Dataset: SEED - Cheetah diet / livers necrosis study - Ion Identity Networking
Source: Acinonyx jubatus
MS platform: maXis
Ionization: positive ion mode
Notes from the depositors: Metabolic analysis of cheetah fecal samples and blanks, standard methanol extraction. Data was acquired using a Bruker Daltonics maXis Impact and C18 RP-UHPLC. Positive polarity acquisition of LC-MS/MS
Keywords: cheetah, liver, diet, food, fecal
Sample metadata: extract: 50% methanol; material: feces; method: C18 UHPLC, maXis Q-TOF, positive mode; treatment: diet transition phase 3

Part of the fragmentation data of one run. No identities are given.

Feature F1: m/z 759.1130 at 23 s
622.0293 100
121.0652 35
138.0919 16
623.0314 14
122.0683 4

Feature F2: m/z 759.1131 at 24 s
622.0287 100
121.0652 38
138.0922 17
623.0320 14
122.0691 4
540.0074 3

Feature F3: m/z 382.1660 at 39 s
202.0388 100
184.0285 96
220.0497 30
283.0976 18
156.0333 10
84.9607 8
138.0235 8
185.0318 7
203.0424 6
301.1100 5
284.1002 4
192.0566 4
174.0456 4
255.1011 3

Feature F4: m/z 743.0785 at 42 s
644.0092 100
645.0163 18
122.0591 18
705.9851 3

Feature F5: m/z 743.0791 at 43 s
644.0121 100
122.0576 24
645.0030 12
705.9891 8
646.0234 5
123.0651 4
622.0401 4

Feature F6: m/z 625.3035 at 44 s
622.0289 100
623.0319 28
540.0073 12
558.0175 4
477.9903 4
475.9949 3
541.0083 3

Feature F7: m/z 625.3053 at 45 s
622.0289 100
623.0308 27
540.0067 14
477.9911 6
558.0172 5
393.9719 4
541.0112 3
455.9872 3
475.9944 3

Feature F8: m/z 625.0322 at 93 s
622.0284 100
623.0320 19
540.0063 11
477.9892 5
558.0172 4

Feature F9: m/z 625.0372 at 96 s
622.0281 100
623.0308 18
540.0062 12
477.9891 4
558.0165 3

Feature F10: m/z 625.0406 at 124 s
622.0288 100
623.0320 18
540.0055 12
477.9895 4
558.0164 4

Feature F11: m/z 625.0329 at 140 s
622.0287 100
623.0308 17
540.0072 11
477.9907 4
558.0154 3

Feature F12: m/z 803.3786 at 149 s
187.1089 100
385.2090 85
803.3763 77
617.2750 36
419.1766 24
785.3669 21
599.2671 20
367.2000 18
318.1327 17
486.2574 17
386.2108 16
618.2780 15
300.1228 14
199.1080 13
189.0880 10
188.1116 9
171.1149 8
401.1674 8
298.1364 8
420.1810 8
171.0789 7
516.2273 7
300.1546 7
213.0872 6
231.0979 6
619.2897 6
288.1515 6
498.2180 6
181.0994 5
374.1558 5
589.2833 5
391.1812 5
487.2646 5
301.1576 5
581.2590 4
161.0939 4

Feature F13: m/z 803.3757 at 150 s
187.1081 100
385.2084 71
803.3782 44
318.1293 22
386.2127 22
419.1806 22
199.1079 18
617.2748 17
300.1204 15
367.1960 14
785.3676 10
401.1664 10
486.2574 10
188.1130 10
516.2327 9
288.1563 9
599.2638 9
185.0934 9
581.2586 8
618.2783 8
189.0863 7
171.1155 7
171.0793 6
498.2213 6
298.1375 6
282.1414 6
161.0938 6
373.1700 6
375.1555 6
786.3880 6
231.0978 5
383.1586 5
573.2422 5
374.1533 5
545.2563 5
181.0984 4

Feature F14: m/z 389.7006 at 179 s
216.0887 100
300.1080 85
240.0884 77
246.0992 13
241.0889 12
230.1043 11
129.1040 9
120.0833 8
217.0950 8
272.1174 7
218.1041 7
204.0922 6
268.0859 5
226.0716 5
229.0972 5

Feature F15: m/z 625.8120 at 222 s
623.0319 100
622.0294 55
624.0356 18
541.0120 10
540.0052 8
477.9886 7
558.0175 5
475.9932 4
559.0212 3
343.1656 3

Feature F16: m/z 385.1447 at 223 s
180.1023 100
124.0759 15
181.1066 11
303.1700 5

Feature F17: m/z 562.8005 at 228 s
215.1396 100
216.1453 19
70.0664 15
214.1198 14
183.1497 9
186.1242 7
316.1541 7
172.0701 7
207.0412 6
169.0957 5
224.0684 5
370.1320 5
116.0727 4
379.1545 4
382.2272 4
283.0981 4

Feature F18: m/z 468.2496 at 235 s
344.1737 100
345.1772 28
285.1610 27
343.1681 19
170.0925 10
468.2480 9
465.2697 9
466.2744 7
241.1306 6
271.1443 4
286.1660 4
346.1804 4

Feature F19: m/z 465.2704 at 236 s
344.1730 100
285.1590 29
343.1651 23
465.2696 19
345.1788 16
241.1298 13
170.0920 11
271.1418 6
299.1727 4

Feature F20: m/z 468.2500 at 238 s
344.1733 100
345.1756 24
343.1652 20
285.1612 16
468.2481 6

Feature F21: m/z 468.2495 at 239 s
344.1745 100
285.1616 28
343.1656 24
345.1782 21
468.2484 7
271.1449 6

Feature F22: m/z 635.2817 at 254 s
387.1300 100
635.2780 64
512.2144 48
343.1635 35
388.1311 27
591.3117 18
615.2682 17
513.2133 16
389.1449 15
344.1667 13
365.1455 11
613.3052 10
468.2209 9
344.1397 9
510.1970 9
345.1532 8
633.2886 8
390.1452 8
592.3315 6
614.2897 6
180.1043 6
124.0786 6
421.1083 6
629.2653 6
511.2105 5
490.2375 5
467.2401 5
86.0966 4
633.3395 4
592.2814 4
366.1610 4

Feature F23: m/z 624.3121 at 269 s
622.0292 100
540.0063 10
477.9892 4
558.0181 3

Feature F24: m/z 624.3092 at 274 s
622.0286 100
540.0063 10
477.9888 4
558.0171 3

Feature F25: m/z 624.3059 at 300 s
622.0289 100
540.0070 11
477.9891 5
558.0192 4

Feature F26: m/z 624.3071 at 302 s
622.0289 100
540.0062 12
477.9897 4
558.0164 4

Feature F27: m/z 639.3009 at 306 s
301.1550 100
302.1602 22
431.1828 19
429.1696 7
206.0833 6
329.1457 6
498.2318 5
430.1691 4
287.1392 4
481.2181 4
432.1800 4
621.2875 4
303.1669 4

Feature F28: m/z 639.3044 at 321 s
301.1559 100
429.1657 67
431.1826 27
516.2360 25
639.2960 20
303.1335 18
430.1663 18
637.2897 17
329.1476 15
413.1740 11
302.1609 11
432.1806 11
602.0159 9
401.1756 9
209.1297 9
328.1460 8
289.1548 7
257.1292 7
371.1657 6
304.1352 5
241.1017 5
517.2392 5
271.1444 5
355.1608 5

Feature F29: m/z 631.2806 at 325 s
631.2802 100
347.1274 88
365.1411 70
329.1176 52
508.2133 35
506.1949 32
348.1313 20
452.1868 19
359.1282 16
401.1375 14
366.1440 14
330.1190 13
341.1223 12
507.2007 12
509.2157 12
400.1287 11
180.1023 10
383.1328 9
377.1403 8
524.2056 8
303.1736 6
462.2082 5
399.1197 4
464.2253 4
303.1407 3
587.2856 3
349.1259 3
480.2072 3
453.1904 3
613.2759 3

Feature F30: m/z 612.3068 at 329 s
313.1529 100
325.1519 48
202.0840 46
180.1023 14
314.1534 11
490.2320 11
303.1691 7
326.1550 6
190.0837 6
146.0595 4
281.1644 4
347.1296 3
203.0913 3
365.1395 3

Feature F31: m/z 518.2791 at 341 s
431.2481 100
413.2379 86
449.2570 50
432.2491 28
414.2405 25
395.2281 24
450.2605 11
467.2674 10
396.2311 8
433.2522 6
495.2609 5
451.2651 4
415.2429 4
435.2448 3

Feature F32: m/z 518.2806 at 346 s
465.2531 100
447.2432 84
429.2318 75
449.2565 74
431.2471 73
467.2710 41
413.2392 29
432.2534 20
411.2227 17
466.2571 17
430.2346 17
395.2259 12
450.2614 12
448.2442 12
414.2415 11
468.2715 8
495.2652 6
469.2604 5
396.2309 4
412.2256 4
433.2552 4
483.2652 4
215.1825 3
421.2356 3
450.2060 3
493.2448 3

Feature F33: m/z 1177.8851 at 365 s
357.2801 100
358.2833 27
375.2903 19
785.5929 16
786.5964 9
339.2694 6
376.2937 5
359.2865 3
767.5822 3

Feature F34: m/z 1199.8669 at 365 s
415.2831 100
416.2866 25
807.5752 18
433.2935 13
808.5781 10
417.2896 4
434.2975 3

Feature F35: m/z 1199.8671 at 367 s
415.2829 100
416.2864 26
807.5743 20
433.2933 14
808.5769 10
417.2899 4
413.2668 4
434.2972 3

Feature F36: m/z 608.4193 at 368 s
357.2788 100
447.2429 32
429.2354 28
449.2599 27
431.2495 26
358.2848 19
467.2711 14
413.2383 12
411.2623 11
410.2574 10
430.2375 10
448.2469 10
465.2530 7
247.1691 6
432.2497 6
161.1326 5
195.1379 5
451.2723 5
243.1752 5
243.2146 5
201.1664 5
450.2662 5
466.2525 4
401.2505 4
175.1514 4
275.1982 4
181.1194 4
163.1507 4
215.1775 4
149.1333 4
468.2791 4
412.2725 4
147.1187 4
359.2811 4
121.1030 3
135.1160 3

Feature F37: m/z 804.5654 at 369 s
413.2666 100
415.2832 96
414.2716 29
416.2853 17
357.2793 11
433.2945 9
434.2962 3

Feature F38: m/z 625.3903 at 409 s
622.0294 100
623.0317 28
540.0062 11
625.3918 5
477.9898 4
558.0176 3
393.9714 3

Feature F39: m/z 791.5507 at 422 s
451.2736 100
433.2640 63
791.5495 56
415.2529 47
452.2797 29
434.2664 20
397.2438 14
416.2557 11
453.2776 5
451.2095 4
435.2634 4
398.2467 3

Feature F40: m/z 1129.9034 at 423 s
359.2954 100
360.2971 24
341.2863 12
195.1384 5
149.1327 4
169.1216 4
342.2899 4
323.2745 4
135.1173 3
177.1661 3
